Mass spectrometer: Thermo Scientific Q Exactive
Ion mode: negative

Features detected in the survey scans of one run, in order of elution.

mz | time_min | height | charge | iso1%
196.025 | 6.34 | 3.5e4 | - | -
153.017 | 6.34 | 3.2e4 | - | -
86.025 | 6.34 | 3.2e4 | - | -
314.946 | 6.35 | 8.6e4 | - | -
256.996 | 6.35 | 4.4e4 | - | -
169.050 | 6.35 | 3.6e4 | - | -
116.035 | 6.36 | 1.0e5 | - | -
147.066 | 6.36 | 8.0e4 | - | -
277.129 | 6.36 | 7.9e4 | - | -
331.050 | 6.36 | 5.3e4 | - | -
158.082 | 6.36 | 4.0e4 | - | -
112.923 | 6.36 | 4.0e4 | - | -
391.071 | 6.36 | 3.7e4 | - | -
203.023 | 6.37 | 1.6e5 | - | -
136.862 | 6.37 | 1.6e5 | - | -
138.860 | 6.37 | 1.1e5 | - | -
164.035 | 6.37 | 4.7e4 | - | -
83.050 | 6.37 | 3.3e4 | - | -
144.030 | 6.37 | 3.2e4 | - | -
154.942 | 6.37 | 3.0e4 | - | -
217.105 | 6.37 | 3.0e4 | - | -
218.006 | 6.38 | 2.2e5 | - | -
202.026 | 6.38 | 1.4e5 | - | -
259.119 | 6.38 | 1.3e5 | - | -
309.068 | 6.38 | 8.2e4 | - | -
220.996 | 6.38 | 7.3e4 | - | -
123.858 | 6.38 | 6.0e4 | - | -
130.051 | 6.38 | 5.9e4 | - | -
167.044 | 6.38 | 5.8e4 | - | -
197.055 | 6.38 | 3.1e4 | - | -
127.051 | 6.39 | 3.3e5 | - | -
234.976 | 6.39 | 1.8e5 | - | -
249.047 | 6.39 | 5.7e4 | - | -
291.145 | 6.39 | 5.5e4 | - | -
94.972 | 6.39 | 4.3e4 | - | -
163.040 | 6.39 | 3.7e4 | - | -
105.955 | 6.40 | 1.4e5 | - | -
177.077 | 6.40 | 1.2e5 | - | -
143.046 | 6.40 | 1.1e5 | - | -
230.039 | 6.40 | 1.1e5 | - | -
179.919 | 6.40 | 8.4e4 | - | -
236.971 | 6.40 | 7.0e4 | - | -
158.911 | 6.40 | 5.6e4 | - | -
289.039 | 6.40 | 4.2e4 | - | -
149.046 | 6.40 | 4.0e4 | - | -
100.926 | 6.40 | 3.0e4 | - | -
145.971 | 6.41 | 3.6e4 | - | -
101.072 | 6.41 | 2.8e4 | - | -
103.957 | 6.42 | 3.0e5 | - | -
159.066 | 6.42 | 2.5e5 | 1 | 7
174.992 | 6.42 | 2.3e5 | - | -
139.897 | 6.42 | 8.5e4 | - | -
245.103 | 6.42 | 6.4e4 | - | -
213.015 | 6.42 | 6.3e4 | - | -
418.326 | 6.42 | 5.5e4 | - | -
146.059 | 6.42 | 3.4e4 | - | -
187.905 | 6.42 | 2.8e4 | - | -
99.926 | 6.43 | 3.1e5 | - | -
196.054 | 6.43 | 1.4e5 | - | -
157.871 | 6.43 | 1.2e5 | - | -
184.919 | 6.43 | 1.1e5 | - | -
203.092 | 6.43 | 7.2e4 | - | -
203.930 | 6.43 | 4.2e4 | - | -
181.917 | 6.43 | 3.5e4 | - | -
257.139 | 6.43 | 3.3e4 | - | -
126.020 | 6.43 | 3.1e4 | - | -
261.134 | 6.43 | 2.8e4 | - | -
141.895 | 6.43 | 2.7e4 | - | -
159.869 | 6.44 | 8.6e4 | - | -
161.082 | 6.44 | 7.5e4 | - | -
123.947 | 6.44 | 6.0e4 | - | -
72.009 | 6.44 | 5.5e4 | - | -
125.855 | 6.44 | 4.2e4 | - | -
125.946 | 6.44 | 4.1e4 | - | -
120.038 | 6.44 | 3.7e4 | - | -
143.915 | 6.46 | 2.4e5 | - | -
99.009 | 6.46 | 1.6e5 | - | -
105.039 | 6.46 | 6.4e4 | - | -
163.061 | 6.46 | 3.3e4 | - | -
144.028 | 6.46 | 3.0e4 | - | -
84.009 | 6.46 | 3.0e4 | - | -
132.917 | 6.46 | 3.0e4 | - | -
186.038 | 6.47 | 2.7e5 | - | -
157.872 | 6.47 | 2.1e5 | - | -
92.975 | 6.47 | 1.1e5 | - | -
102.020 | 6.47 | 4.8e4 | - | -
272.086 | 6.47 | 3.4e4 | - | -
223.798 | 6.48 | 8.5e4 | - | -
231.124 | 6.48 | 2.7e4 | - | -
137.905 | 6.49 | 4.2e4 | - | -
152.986 | 6.50 | 4.9e4 | - | -
268.041 | 6.50 | 3.4e4 | - | -
290.023 | 6.50 | 3.2e4 | - | -
225.027 | 6.50 | 2.9e4 | - | -
124.007 | 6.51 | 6.3e4 | - | -
181.014 | 6.51 | 5.5e4 | - | -
201.113 | 6.52 | 8.0e4 | - | -
286.974 | 6.52 | 7.8e4 | - | -
246.005 | 6.52 | 2.8e4 | - | -
208.020 | 6.52 | 2.8e4 | - | -
246.981 | 6.54 | 1.9e5 | - | -
212.093 | 6.54 | 5.9e4 | - | -
310.935 | 6.54 | 3.3e4 | - | -
188.018 | 6.54 | 2.8e4 | - | -
202.072 | 6.55 | 3.2e4 | - | -
144.030 | 6.56 | 3.4e4 | - | -
128.940 | 6.56 | 3.1e4 | - | -
227.937 | 6.57 | 1.7e5 | - | -
166.996 | 6.57 | 5.1e4 | - | -
123.947 | 6.57 | 3.4e4 | - | -
105.019 | 6.57 | 3.4e4 | - | -
141.071 | 6.58 | 3.0e5 | - | -
231.060 | 6.58 | 3.5e4 | - | -
248.999 | 6.58 | 3.2e4 | - | -
184.025 | 6.59 | 4.5e4 | - | -
140.036 | 6.60 | 1.2e5 | - | -
134.895 | 6.60 | 3.5e4 | - | -
94.030 | 6.61 | 7.7e4 | - | -
96.046 | 6.61 | 6.1e4 | - | -
83.050 | 6.61 | 4.0e4 | - | -
182.009 | 6.62 | 5.6e4 | - | -
83.001 | 6.63 | 5.4e4 | - | -
189.013 | 6.64 | 1.2e5 | - | -
182.922 | 6.64 | 6.8e4 | - | -
173.082 | 6.65 | 8.9e4 | - | -
187.097 | 6.67 | 2.1e5 | - | -
83.049 | 6.67 | 5.4e4 | - | -
299.202 | 6.67 | 3.3e4 | - | -
100.986 | 6.68 | 3.3e4 | - | -
263.114 | 6.71 | 2.8e4 | - | -
348.087 | 6.72 | 5.1e4 | - | -
194.906 | 6.72 | 2.8e4 | - | -
71.014 | 6.73 | 1.8e5 | - | -
160.935 | 6.73 | 1.0e5 | - | -
398.120 | 6.78 | 8.0e4 | - | -
237.084 | 6.78 | 3.1e4 | - | -
187.061 | 6.79 | 8.8e4 | - | -
121.072 | 6.79 | 3.0e4 | - | -
253.009 | 6.79 | 2.8e4 | - | -
171.006 | 6.79 | 2.7e4 | - | -
144.975 | 6.80 | 3.2e4 | - | -
219.087 | 6.81 | 6.5e4 | - | -
187.109 | 6.81 | 5.1e4 | - | -
172.961 | 6.81 | 3.3e4 | - | -
256.091 | 6.82 | 1.1e5 | - | -
278.073 | 6.82 | 3.4e4 | - | -
148.991 | 6.83 | 3.4e4 | - | -
140.964 | 6.84 | 2.9e5 | - | -
187.109 | 6.89 | 4.9e4 | - | -
217.072 | 6.89 | 4.4e4 | - | -
186.088 | 6.89 | 3.3e4 | - | -
183.898 | 6.89 | 2.9e4 | - | -
83.050 | 6.89 | 2.8e4 | - | -
207.081 | 6.90 | 7.0e4 | - | -
273.053 | 6.91 | 1.4e5 | - | -
143.035 | 6.92 | 4.4e4 | - | -
355.056 | 6.92 | 3.6e4 | - | -
138.860 | 6.93 | 7.0e4 | - | -
178.815 | 6.93 | 6.2e4 | - | -
189.077 | 6.95 | 5.2e4 | - | -
176.817 | 6.95 | 5.2e4 | - | -
119.976 | 6.95 | 3.0e4 | - | -
140.964 | 6.98 | 3.1e5 | - | -
132.966 | 6.98 | 4.5e4 | - | -
164.042 | 6.99 | 3.6e4 | - | -
104.021 | 7.00 | 1.8e5 | - | -
83.050 | 7.01 | 3.3e4 | - | -
320.092 | 7.04 | 2.1e5 | 1 | 14
150.921 | 7.04 | 1.4e5 | - | -
347.103 | 7.06 | 2.9e5 | 1 | 13
215.052 | 7.06 | 1.2e5 | - | -
205.072 | 7.07 | 1.1e5 | - | -
144.067 | 7.07 | 1.0e5 | - | -
296.052 | 7.07 | 9.3e4 | - | -
152.919 | 7.07 | 5.7e4 | - | -
483.133 | 7.07 | 4.5e4 | - | -
342.112 | 7.07 | 3.8e4 | - | -
170.046 | 7.08 | 5.1e4 | - | -
228.799 | 7.08 | 3.7e4 | - | -
404.105 | 7.09 | 6.3e4 | - | -
378.055 | 7.09 | 3.3e4 | - | -
341.109 | 7.10 | 2.2e5 | - | -
240.081 | 7.11 | 3.6e4 | - | -
103.025 | 7.11 | 2.8e4 | - | -
140.964 | 7.15 | 2.9e5 | - | -
166.014 | 7.15 | 1.9e5 | - | -
87.045 | 7.15 | 9.7e4 | - | -
125.855 | 7.15 | 7.1e4 | - | -
83.001 | 7.15 | 4.5e4 | - | -
123.858 | 7.16 | 9.3e4 | - | -
99.009 | 7.18 | 1.7e5 | - | -
242.052 | 7.18 | 2.9e4 | - | -
141.071 | 7.19 | 3.3e5 | - | -
193.035 | 7.19 | 2.1e5 | - | -
185.155 | 7.20 | 3.5e4 | - | -
122.025 | 7.21 | 9.5e4 | - | -
117.060 | 7.21 | 7.4e4 | - | -
95.050 | 7.21 | 2.7e4 | - | -
129.019 | 7.22 | 2.6e5 | - | -
212.093 | 7.22 | 1.1e5 | - | -
